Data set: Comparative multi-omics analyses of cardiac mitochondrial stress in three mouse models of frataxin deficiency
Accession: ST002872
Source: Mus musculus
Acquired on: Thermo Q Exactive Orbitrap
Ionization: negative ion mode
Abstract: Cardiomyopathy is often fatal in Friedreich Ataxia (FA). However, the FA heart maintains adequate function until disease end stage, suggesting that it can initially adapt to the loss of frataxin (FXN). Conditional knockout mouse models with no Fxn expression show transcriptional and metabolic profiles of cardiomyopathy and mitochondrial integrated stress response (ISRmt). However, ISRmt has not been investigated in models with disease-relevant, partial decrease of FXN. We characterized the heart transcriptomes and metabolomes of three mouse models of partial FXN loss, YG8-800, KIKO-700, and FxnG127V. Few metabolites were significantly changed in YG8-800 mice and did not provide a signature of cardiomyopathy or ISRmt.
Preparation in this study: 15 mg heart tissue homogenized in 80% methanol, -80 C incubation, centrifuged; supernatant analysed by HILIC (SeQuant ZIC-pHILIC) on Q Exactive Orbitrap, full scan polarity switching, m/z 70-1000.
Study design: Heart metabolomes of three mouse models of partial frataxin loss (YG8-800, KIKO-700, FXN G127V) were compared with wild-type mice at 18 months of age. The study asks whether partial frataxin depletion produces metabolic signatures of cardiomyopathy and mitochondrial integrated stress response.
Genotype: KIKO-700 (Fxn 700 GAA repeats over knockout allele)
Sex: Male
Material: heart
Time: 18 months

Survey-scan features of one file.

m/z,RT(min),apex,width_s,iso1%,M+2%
227.202,2.13,1.8e5,14,15,-
233.046,2.15,3.8e5,9,-,-
225.186,2.15,1.5e5,10,19,-
223.170,2.18,2.3e5,10,15,-
582.377,2.18,1.5e5,19,31,-
146.966,2.22,7.2e5,18,-,-
241.181,2.22,2.1e5,10,17,-
199.170,2.24,1.7e6,10,13,-
239.165,2.24,1.7e5,10,18,-
197.155,2.26,2.6e5,10,11,-
289.184,2.28,2.0e5,12,15,-
89.024,2.30,1.3e6,19,-,-
215.165,2.33,2.0e5,10,12,-
213.150,2.35,4.3e5,9,14,-
171.139,2.39,1.1e6,10,11,-
162.982,2.39,1.8e5,8,-,-
320.042,2.43,1.4e5,10,23,-
157.123,2.52,1.1e6,12,10,-
89.024,2.56,1.2e6,5,-,-
187.134,2.56,4.7e5,10,11,-
146.966,2.59,8.1e5,173,-,-
112.052,2.63,3.3e6,66,-,-
89.024,2.63,1.2e6,16,-,-
201.113,2.65,1.8e5,9,11,-
143.108,2.72,7.6e5,17,9,-
150.998,2.72,6.4e5,288,-,-
187.007,2.74,1.1e6,9,7,4
122.025,2.76,2.2e5,21,-,-
88.004,2.78,9.6e5,156,-,-
239.033,2.80,4.6e5,9,8,-
153.019,2.80,3.4e5,12,8,-
89.024,2.83,1.2e6,20,-,-
242.176,2.94,7.1e5,5,13,-
129.092,2.94,2.8e5,7,7,-
159.102,2.96,1.5e6,5,9,-
122.025,3.14,1.9e5,13,-,-
89.024,3.16,1.2e6,41,-,-
197.963,3.16,1.3e5,16,-,-
112.986,3.18,9.3e6,22,2,1
172.991,3.23,2.5e5,17,10,21
122.025,3.29,1.9e5,9,-,-
234.098,3.42,1.3e5,26,-,-
115.076,3.47,2.1e5,53,8,-
121.041,3.51,2.0e5,25,7,-
112.052,3.68,3.1e6,90,-,-
122.025,3.71,2.1e5,29,-,-
129.019,3.79,5.1e5,25,-,-
89.024,3.84,1.1e6,21,-,-
122.025,3.95,1.9e5,9,-,-
119.947,4.00,2.5e5,169,-,-
89.024,4.20,1.1e6,21,-,-
129.019,4.20,5.3e5,65,-,-
112.999,4.20,3.5e5,121,-,-
131.071,4.20,2.7e5,28,9,-
122.025,4.20,2.0e5,17,-,-
114.936,4.44,3.0e5,7,-,-
122.025,4.49,1.8e5,13,-,-
89.024,4.51,1.1e6,8,-,-
114.936,4.53,3.5e5,13,-,-
204.030,4.53,2.1e5,24,11,-
123.902,4.53,1.8e5,27,-,-
116.934,4.53,1.8e5,20,-,-
179.035,4.64,2.1e5,23,9,-
263.044,4.66,1.3e5,19,-,-
111.020,4.75,2.2e6,19,7,-
162.077,4.80,4.9e5,18,8,-
233.103,4.93,4.5e5,17,13,-
206.085,5.02,2.8e6,18,9,5
129.019,5.04,4.4e5,13,-,-
131.071,5.04,2.5e5,18,8,-
88.004,5.06,9.4e5,6,-,-
117.019,5.10,1.0e6,14,-,-
88.004,5.12,9.2e5,10,-,-
117.019,5.27,1.1e6,6,-,-
105.960,5.27,1.6e5,12,-,-
124.991,5.29,5.8e5,7,-,-
88.004,5.32,9.4e5,49,-,-
326.094,5.32,2.2e5,17,-,-
122.025,5.34,1.8e5,14,-,-
326.136,5.34,1.4e5,16,-,-
329.085,5.36,4.5e6,22,10,2
533.186,5.36,1.0e6,16,25,5
267.086,5.36,1.8e5,16,-,-
134.041,5.36,1.4e5,14,-,-
326.110,5.38,4.7e7,17,13,2
302.066,5.38,1.4e7,19,11,31
266.089,5.38,1.0e7,17,11,1
117.056,5.38,8.3e5,14,5,-
124.991,5.38,6.6e5,12,-,-
178.051,5.38,2.5e5,13,-,-
81.529,5.38,1.4e5,10,-,-
134.047,5.40,2.4e7,19,5,-
141.017,5.40,3.2e6,338,-,-
312.095,5.40,1.0e6,19,11,-
135.044,5.40,4.4e5,18,7,-
348.092,5.42,2.9e5,19,15,-
134.052,5.44,1.5e5,21,13,21
223.020,5.44,1.3e5,49,-,-
115.040,5.46,1.6e5,14,-,-
122.025,5.48,1.7e5,6,11,-
116.972,5.53,2.2e5,51,-,-
197.043,5.53,1.5e5,17,-,-
122.025,5.67,1.7e5,12,-,-
112.052,5.76,2.8e6,183,-,-
146.966,5.89,5.5e5,32,-,-
89.024,5.93,1.1e6,17,-,-
122.025,5.93,1.8e5,17,-,-
148.061,6.02,1.5e5,24,-,-
243.062,6.08,4.3e6,15,10,-
306.058,6.08,1.9e6,20,10,2
133.992,6.08,2.1e5,15,-,-
279.039,6.11,2.2e6,17,10,31
303.083,6.11,7.8e5,15,13,-
325.065,6.11,2.3e5,17,11,-
89.024,6.15,1.2e6,27,-,-
111.020,6.15,3.3e5,159,-,-
287.161,6.21,7.5e5,14,14,-
151.061,6.25,2.6e5,19,7,-
117.056,6.34,2.2e5,37,6,-
122.025,6.34,1.9e5,14,-,-
135.031,6.38,6.9e6,15,6,-
220.009,6.38,3.4e5,18,6,-
293.052,6.40,3.3e5,13,11,-
192.990,6.40,2.2e5,17,7,30
299.037,6.40,1.6e5,18,-,-
217.034,6.42,3.7e5,19,8,-
122.025,6.42,1.8e5,10,-,-
134.895,6.44,2.1e5,35,-,-
105.960,6.62,2.4e5,270,-,-
299.006,6.66,1.8e5,28,11,-
115.040,6.68,2.5e5,724,6,-
146.966,6.71,5.6e5,37,-,-
253.093,6.71,3.5e5,14,11,-
103.040,6.77,9.9e5,19,5,-
164.072,6.79,3.0e6,15,9,-
112.999,6.98,3.4e5,184,-,-
202.108,6.98,2.2e5,14,-,-
158.118,7.00,4.0e5,15,10,-
130.087,7.02,6.9e6,14,7,-
262.129,7.02,1.5e5,14,14,-
132.012,7.04,3.1e5,14,-,-
155.002,7.04,2.0e5,83,-,-
110.976,7.04,1.5e5,18,-,-
89.024,7.15,1.3e6,40,-,-
88.040,7.17,2.5e5,193,-,-
437.214,7.21,1.4e5,11,20,-
486.184,7.21,1.4e5,11,19,-
267.073,7.25,1.1e7,16,11,1
218.103,7.25,3.3e6,14,10,1
535.154,7.25,5.6e5,11,21,5
349.076,7.25,3.7e5,21,13,-
281.099,7.25,3.0e5,15,10,-
309.112,7.25,2.7e5,12,13,5
330.069,7.27,3.7e5,15,12,-
303.050,7.27,3.1e5,16,13,-
557.136,7.27,2.4e5,14,21,-
351.035,7.31,1.7e5,10,-,-
84.951,7.36,1.6e5,21,-,-
82.954,7.42,4.5e5,22,-,-
167.932,7.44,2.7e5,19,-,-
274.981,7.44,1.9e5,18,8,32
129.019,7.55,5.5e5,161,-,-
122.025,7.55,2.0e5,43,-,-
103.040,7.59,1.3e6,5,-,-
166.018,7.59,3.0e5,17,6,4
174.992,7.61,1.7e5,40,-,-
103.040,7.66,6.0e6,4,-,-
146.966,7.68,3.5e5,54,-,-
283.028,7.68,1.4e5,36,-,-
233.030,7.68,1.4e5,198,-,-
181.050,7.70,1.4e5,16,12,-
103.040,7.74,8.7e6,5,5,1
173.009,7.74,1.6e5,64,-,-
203.083,7.77,7.1e5,16,12,-
242.078,7.77,6.0e5,16,10,-
223.082,7.79,7.0e5,16,9,-
285.094,7.79,1.9e5,14,10,-
258.075,7.79,1.4e5,14,11,31
148.044,7.81,1.1e6,13,6,5
226.996,7.81,7.3e5,25,-,-
228.993,7.81,2.2e5,36,8,-
208.986,7.81,1.8e5,39,-,-
89.024,7.83,1.5e6,14,-,-
178.018,7.83,8.6e5,13,5,5
299.006,7.83,2.3e5,35,-,-
222.098,7.83,1.7e5,17,10,-
122.025,7.92,2.0e5,22,-,-
243.062,7.94,1.6e5,17,12,-
89.002,7.96,1.6e5,4,-,-
117.019,8.00,1.2e6,163,-,-
89.001,8.02,4.3e5,14,-,-
187.042,8.04,6.5e6,20,7,1
89.024,8.06,2.1e8,9,3,-
186.045,8.06,1.6e6,20,8,27
221.012,8.06,3.0e5,14,-,-
291.057,8.06,1.4e5,16,14,-
201.038,8.08,9.9e5,16,6,1
307.035,8.08,1.9e5,15,11,-
89.022,8.13,1.6e6,15,-,-
89.020,8.13,8.3e5,10,-,-
